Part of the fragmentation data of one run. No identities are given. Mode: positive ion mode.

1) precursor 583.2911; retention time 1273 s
mass: 449.2338; 452.2211; 481.2621; 482.2662; 507.2854; 508.2863; 509.2709; 510.2626; 511.2654; 525.1514; 525.1866; 525.2649; 526.1888; 526.2681; 527.2563; 533.2696; 534.2751; 539.3060; 540.3088; 551.1603; 551.1989; 551.2830; 552.2034; 552.2875; 553.2775; 554.2698; 565.2995; 566.3028
relative abundance: 46; 26; 72; 36; 106; 62; 43; 131; 48; 60; 98; 999; 38; 407; 65; 84; 31; 124; 53; 28; 42; 402; 34; 330; 144; 71; 156; 63

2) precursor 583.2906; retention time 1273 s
mass: 449.2328; 452.2216; 481.2612; 482.2693; 507.2850; 508.2851; 509.2729; 510.2623; 511.2654; 525.1518; 525.1868; 525.2654; 526.1523; 526.1883; 526.2686; 527.2715; 533.2704; 534.2768; 539.3060; 540.3090; 551.1985; 551.2834; 552.2037; 552.2884; 553.2793; 554.2734; 565.2997; 566.3034
relative abundance: 44; 29; 73; 25; 130; 50; 39; 137; 40; 60; 95; 999; 23; 33; 382; 72; 84; 32; 112; 51; 48; 427; 32; 305; 158; 65; 154; 58

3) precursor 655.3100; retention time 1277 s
mass: 491.2433; 492.0993; 493.1191; 494.0671; 494.0978; 494.1528; 495.1562; 496.1513; 497.1542; 520.1467; 521.1517; 522.1500; 523.1536; 524.1588; 537.1721; 538.1765; 539.1875; 576.2876; 577.2078; 577.3007; 578.3032; 594.0954; 594.1898; 595.1934; 596.0939; 596.1893; 604.2860; 605.2978
relative abundance: 55; 57; 70; 62; 75; 999; 494; 611; 72; 62; 448; 581; 253; 69; 134; 86; 69; 201; 75; 652; 195; 86; 642; 373; 54; 402; 55; 175

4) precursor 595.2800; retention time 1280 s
mass: 461.2316; 462.2322; 463.2375; 494.2583; 495.1583; 507.2419; 533.2712; 534.2731; 535.1599; 535.1959; 535.2605; 536.2801; 566.2628; 567.3050
relative abundance: 40; 74; 54; 30; 70; 33; 64; 166; 46; 92; 999; 33; 22; 42

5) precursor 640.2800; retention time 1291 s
mass: 407.2230; 421.2387; 422.2447; 423.2491; 451.2130; 452.2182; 465.2285; 466.2336; 467.2380; 492.2091; 503.2443; 504.2484; 507.2757; 508.2809; 509.2846; 523.2344; 535.2708; 536.2739; 537.2476; 538.2520; 551.2664; 552.2726; 553.2760; 554.2798; 561.2495; 562.2536; 579.2598; 580.2629
relative abundance: 137; 380; 435; 151; 268; 204; 657; 495; 166; 198; 565; 363; 543; 514; 174; 131; 806; 491; 295; 179; 183; 999; 554; 117; 223; 193; 307; 214

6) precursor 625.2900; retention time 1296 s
mass: 422.2526; 423.2538; 424.2633; 461.2346; 477.2308; 478.2412; 479.2478; 487.2524; 501.2331; 504.2607; 505.2509; 506.2408; 510.3025; 515.2513; 517.2629; 531.2845; 536.2891; 537.2799; 545.2722; 546.2759; 547.1946; 547.2792; 565.2894; 566.2990; 575.2765; 579.3094; 593.2877; 607.3069
relative abundance: 45; 64; 38; 75; 48; 36; 39; 61; 116; 58; 144; 50; 36; 40; 36; 36; 42; 216; 100; 141; 100; 999; 70; 142; 335; 63; 78; 169

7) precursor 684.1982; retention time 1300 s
mass: 460.4002; 481.1458; 482.1525; 483.1522; 508.1332; 509.1360; 510.1328; 520.1484; 534.1543; 535.1592; 536.1446; 537.1506; 538.1440; 546.1501; 547.1608; 563.1680; 564.0898; 564.1771; 565.1807; 566.1769; 578.1644; 596.1115; 596.2078; 597.2103; 598.2076; 606.1934; 607.1957; 624.2036
relative abundance: 134; 101; 179; 92; 333; 166; 161; 192; 90; 129; 578; 288; 348; 173; 84; 95; 104; 900; 444; 419; 84; 137; 999; 484; 506; 422; 137; 86

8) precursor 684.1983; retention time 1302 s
mass: 95.0849; 359.0289; 460.2318; 460.4003; 481.1511; 482.1523; 483.1620; 494.1649; 508.1333; 509.1346; 510.1313; 535.1667; 536.1420; 537.1292; 548.1430; 549.1436; 553.1397; 554.1201; 564.1573; 565.1608; 578.1534; 579.1571; 596.1837; 597.2069; 613.1937; 624.2043; 625.1995; 656.2143
relative abundance: 80; 71; 66; 450; 93; 129; 90; 63; 178; 297; 213; 97; 392; 579; 64; 84; 124; 319; 586; 737; 66; 116; 639; 999; 63; 84; 108; 80

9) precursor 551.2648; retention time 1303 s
mass: 433.2373; 434.2466; 464.2187; 465.2390; 475.2510; 476.2523; 477.2279; 478.1801; 478.2346; 479.2395; 501.2422; 502.2318; 507.1414; 507.2154; 507.2902; 508.1316; 508.2934; 519.2581; 522.2432; 523.2483; 533.1907; 533.2716; 534.2755; 536.1335; 536.2594; 537.2657
relative abundance: 101; 124; 121; 90; 547; 176; 295; 75; 748; 250; 421; 197; 71; 102; 999; 98; 341; 90; 130; 67; 103; 832; 319; 68; 114; 93

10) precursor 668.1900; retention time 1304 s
mass: 283.2631; 311.2954; 507.1467; 508.1511; 519.1225; 520.1563; 521.1651; 522.0681; 522.1470; 523.1530; 533.1417; 534.1549; 535.1572; 536.1638; 539.1501; 547.1682; 548.0795; 548.1663; 549.1600; 550.1620; 551.1537; 565.1693; 566.1766; 580.1952; 607.1954; 608.0924; 608.1927; 609.1949
relative abundance: 64; 65; 99; 153; 88; 137; 143; 64; 515; 79; 73; 80; 303; 233; 47; 91; 65; 619; 280; 50; 60; 40; 69; 153; 129; 158; 999; 168

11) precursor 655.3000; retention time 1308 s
mass: 236.1487; 337.1534; 338.1627; 388.1981; 402.2147; 403.2244; 404.2277; 415.2272; 416.2290; 479.2531; 480.2452; 481.2501; 507.2857; 508.2890; 509.2833; 535.2621; 538.2645; 539.2568; 552.2825; 553.2717; 563.2540; 566.3001; 567.2894; 568.2953; 580.2769; 594.2985; 595.2059; 595.3016
relative abundance: 270; 104; 107; 98; 98; 131; 127; 131; 150; 192; 355; 779; 190; 207; 560; 270; 176; 392; 286; 999; 281; 220; 798; 999; 164; 138; 123; 901

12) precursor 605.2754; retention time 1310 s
mass: 448.2709; 472.2388; 473.2343; 474.2528; 485.2338; 486.2533; 487.1936; 487.2498; 488.2560; 503.2455; 517.2693; 518.2445; 531.2603; 532.2654; 544.2596; 545.1511; 545.1907; 545.2726; 546.1946; 546.2798; 573.2684; 577.3021; 582.6642
relative abundance: 21; 36; 101; 49; 53; 47; 29; 390; 58; 59; 56; 24; 26; 42; 44; 51; 118; 999; 43; 344; 80; 28; 21

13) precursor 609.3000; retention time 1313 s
mass: 448.2258; 460.2222; 461.2285; 462.2332; 463.2391; 475.2404; 489.2542; 494.2675; 547.2692; 548.2745; 549.1715; 549.2065; 549.2764; 550.2798; 577.2712; 580.2768; 581.3026
relative abundance: 21; 33; 77; 107; 91; 42; 24; 21; 71; 200; 53; 62; 999; 28; 29; 30; 35

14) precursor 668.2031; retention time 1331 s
mass: 236.1494; 492.1136; 493.1190; 494.0648; 494.0956; 494.1533; 495.1559; 496.1516; 506.1308; 520.0353; 520.0692; 520.1473; 521.0392; 521.0737; 521.1518; 522.0344; 522.0687; 522.1477; 523.1516; 534.1481; 552.1755; 580.1918; 592.1751; 594.1766; 608.1097; 608.2073; 609.2101; 610.2075
relative abundance: 30; 55; 49; 50; 59; 884; 214; 100; 43; 56; 88; 999; 36; 54; 599; 35; 66; 723; 155; 37; 40; 46; 43; 34; 50; 357; 115; 52

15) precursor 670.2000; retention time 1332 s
mass: 494.1105; 495.1673; 496.0918; 496.1514; 497.1659; 503.2331; 508.1277; 522.1458; 523.0709; 523.1340; 524.1589; 555.1759; 582.2116; 595.1783; 610.1067; 610.2070; 611.2048
relative abundance: 41; 35; 47; 654; 51; 31; 50; 203; 88; 999; 55; 47; 39; 50; 38; 301; 28

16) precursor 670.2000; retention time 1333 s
mass: 50.9523; 61.0325; 90.0205; 109.0320; 114.8856; 218.9087; 233.0622; 236.1503; 334.0949; 363.9903; 437.8501; 456.5256; 473.5261; 496.1507; 522.1450; 523.1499; 610.2072
relative abundance: 55; 55; 55; 54; 57; 63; 56; 125; 65; 58; 59; 62; 62; 999; 149; 766; 412

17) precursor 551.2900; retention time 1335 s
mass: 434.2110; 435.2118; 435.2589; 436.2563; 437.2601; 447.2242; 448.2188; 449.2216; 450.2765; 462.2350; 463.2393; 464.2563; 475.2486; 491.2699; 508.2842; 518.2741; 519.2650; 521.2639; 522.2587; 522.3086; 523.1982; 523.2335; 523.2972; 524.2994; 536.2823
relative abundance: 44; 43; 124; 317; 372; 38; 153; 214; 36; 74; 135; 43; 25; 57; 33; 37; 124; 57; 36; 261; 50; 59; 999; 55; 44

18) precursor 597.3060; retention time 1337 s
mass: 466.2464; 475.2151; 476.2182; 501.2408; 507.2525; 510.2762; 523.2709; 524.2784; 525.2830; 533.2545; 534.2604; 535.2742; 538.3037; 539.1634; 539.1998; 539.2649; 540.2017; 540.2849; 541.2720; 551.2831; 565.1704; 565.2117; 565.2990; 566.2159; 566.3036; 567.2919; 568.2856; 582.3018
relative abundance: 25; 34; 32; 25; 61; 21; 46; 134; 44; 141; 66; 22; 28; 57; 89; 999; 32; 350; 71; 23; 33; 65; 637; 40; 401; 168; 58; 25

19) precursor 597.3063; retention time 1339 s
mass: 466.2333; 475.2113; 502.2360; 507.2505; 508.2528; 523.2855; 524.2783; 525.2794; 533.2549; 534.2596; 535.2692; 538.3116; 539.1622; 539.1985; 539.2648; 540.2014; 540.2680; 541.2862; 552.2720; 565.1705; 565.2093; 565.2807; 566.2152; 566.2854; 567.2927; 568.2864; 582.3022
relative abundance: 32; 41; 30; 67; 22; 37; 149; 47; 156; 59; 24; 29; 49; 81; 999; 33; 382; 68; 20; 28; 55; 621; 35; 389; 177; 65; 24

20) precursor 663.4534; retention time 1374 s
mass: 327.0775; 383.1407; 439.2030; 440.2059; 495.2656; 496.2696; 551.3274
relative abundance: 41; 278; 752; 35; 999; 46; 67

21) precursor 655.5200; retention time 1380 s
mass: 50.9276; 81.0696; 83.0858; 100.1283; 107.9265; 108.0857; 116.0335; 121.1010; 127.1209; 145.0608; 146.0646; 147.0656; 148.9775; 149.9542; 181.0189; 199.1068; 211.8442; 247.7662; 281.2692; 310.2386; 311.2426; 312.2425; 396.2994; 397.3007; 415.0565; 415.3130; 445.3433; 523.3512
relative abundance: 27; 32; 27; 27; 32; 32; 143; 35; 36; 999; 249; 97; 33; 36; 31; 36; 32; 34; 33; 48; 87; 37; 99; 64; 30; 36; 75; 35

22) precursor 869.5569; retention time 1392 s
mass: 459.2182; 460.2251; 461.2442; 492.2515; 505.2408; 519.2524; 520.2598; 532.2590; 533.1548; 533.1904; 533.2546; 534.2587; 577.2613; 592.1939; 592.2881; 593.2006; 593.2969; 593.3862; 594.2989
relative abundance: 153; 48; 25; 37; 20; 46; 22; 21; 48; 89; 999; 65; 20; 43; 300; 104; 884; 31; 54

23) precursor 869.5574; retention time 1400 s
mass: 459.2180; 460.2271; 492.2632; 519.2402; 520.2586; 533.1530; 533.1871; 533.2541; 534.2725; 592.2680; 593.1993; 593.2943; 593.3846
relative abundance: 127; 46; 29; 40; 27; 47; 65; 999; 20; 270; 75; 807; 23

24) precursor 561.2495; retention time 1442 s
mass: 95.0858; 109.1015; 262.2527; 263.2574; 459.2646; 487.1662; 487.1931; 487.2502; 515.1826; 515.2595; 533.2690
relative abundance: 25; 21; 67; 24; 29; 60; 30; 894; 106; 999; 27

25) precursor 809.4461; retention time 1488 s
mass: 198.9646; 228.9747; 230.9953; 249.0044; 270.9858; 271.9887; 272.9827; 273.1799; 274.1841; 286.9799; 288.9964; 299.1957; 300.1994; 323.0407; 329.0277; 330.0309; 345.0225; 453.2841; 555.1130; 555.1506; 555.2206; 556.2239; 557.2214; 579.2178; 580.2405; 581.1622; 581.2360; 582.2573
relative abundance: 38; 36; 35; 36; 749; 60; 33; 270; 43; 34; 154; 255; 38; 37; 828; 103; 33; 39; 47; 85; 999; 309; 51; 34; 73; 61; 697; 188

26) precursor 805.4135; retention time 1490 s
mass: 168.9569; 184.0765; 198.9634; 210.9654; 228.9761; 230.9935; 270.9859; 271.9891; 273.1801; 286.9799; 288.9963; 295.1645; 296.1676; 323.0403; 329.0276; 329.2072; 330.0306; 345.0217; 453.2830; 475.2688; 555.2207; 556.2252; 577.2048; 578.2087; 805.4111
relative abundance: 20; 21; 58; 27; 31; 42; 793; 22; 273; 42; 150; 314; 44; 36; 805; 24; 50; 37; 42; 51; 999; 160; 931; 167; 134

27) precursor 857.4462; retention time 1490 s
mass: 117.9365; 176.9930; 184.0738; 195.0027; 198.9772; 230.9952; 270.9857; 273.1799; 283.0198; 288.9971; 313.2782; 324.1142; 329.0276; 347.1956; 366.3889; 373.2410; 391.2143; 397.2407; 398.1688; 431.2474; 527.3148; 555.1544; 555.2396; 556.2272; 629.1616; 629.2627; 630.2564; 685.4968
relative abundance: 21; 22; 23; 331; 89; 41; 507; 177; 39; 103; 29; 21; 601; 260; 22; 45; 34; 22; 20; 35; 23; 130; 999; 76; 36; 224; 24; 51

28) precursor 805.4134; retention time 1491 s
mass: 86.0956; 90.0045; 95.0851; 124.9995; 131.9577; 146.9817; 149.0209; 184.0733; 195.0030; 198.9732; 224.7735; 230.9915; 270.9861; 273.1802; 283.0193; 288.9973; 295.1646; 323.0421; 329.0279; 345.0231; 455.2511; 532.4420; 555.2204; 577.1328; 577.2053; 633.4647; 732.3615; 790.1490
relative abundance: 57; 33; 48; 62; 33; 36; 33; 441; 283; 80; 33; 80; 762; 277; 44; 140; 353; 36; 792; 53; 32; 34; 999; 65; 915; 35; 34; 31

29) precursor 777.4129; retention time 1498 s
mass: 95.0856; 134.9964; 143.0013; 161.0120; 162.9908; 198.9578; 201.0068; 219.0177; 228.9686; 240.9684; 242.9840; 246.9581; 258.9799; 264.9689; 282.9794; 285.1736; 285.2421; 300.9902; 303.1841; 305.9955; 324.0099; 341.0203; 341.1999; 357.0185; 359.0321; 359.2118; 549.2032; 567.2326
relative abundance: 55; 74; 52; 136; 63; 91; 261; 72; 87; 149; 83; 63; 102; 285; 978; 56; 621; 999; 302; 115; 50; 153; 169; 55; 134; 85; 268; 136

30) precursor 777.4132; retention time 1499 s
mass: 76.9634; 161.0125; 162.9920; 173.0123; 198.9593; 201.0074; 206.0667; 219.0189; 228.9696; 240.9686; 242.9857; 258.9807; 264.9683; 282.9796; 285.1763; 285.2429; 300.9904; 303.1850; 305.9962; 324.0091; 326.2043; 341.0248; 341.1985; 359.0334; 359.2173; 488.9354; 549.2233; 567.2360
relative abundance: 49; 115; 83; 56; 85; 275; 59; 82; 71; 115; 63; 100; 315; 999; 96; 590; 880; 312; 115; 66; 49; 97; 173; 142; 67; 49; 308; 149

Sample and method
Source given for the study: environmental samples
Acquired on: Q Exactive
Preparation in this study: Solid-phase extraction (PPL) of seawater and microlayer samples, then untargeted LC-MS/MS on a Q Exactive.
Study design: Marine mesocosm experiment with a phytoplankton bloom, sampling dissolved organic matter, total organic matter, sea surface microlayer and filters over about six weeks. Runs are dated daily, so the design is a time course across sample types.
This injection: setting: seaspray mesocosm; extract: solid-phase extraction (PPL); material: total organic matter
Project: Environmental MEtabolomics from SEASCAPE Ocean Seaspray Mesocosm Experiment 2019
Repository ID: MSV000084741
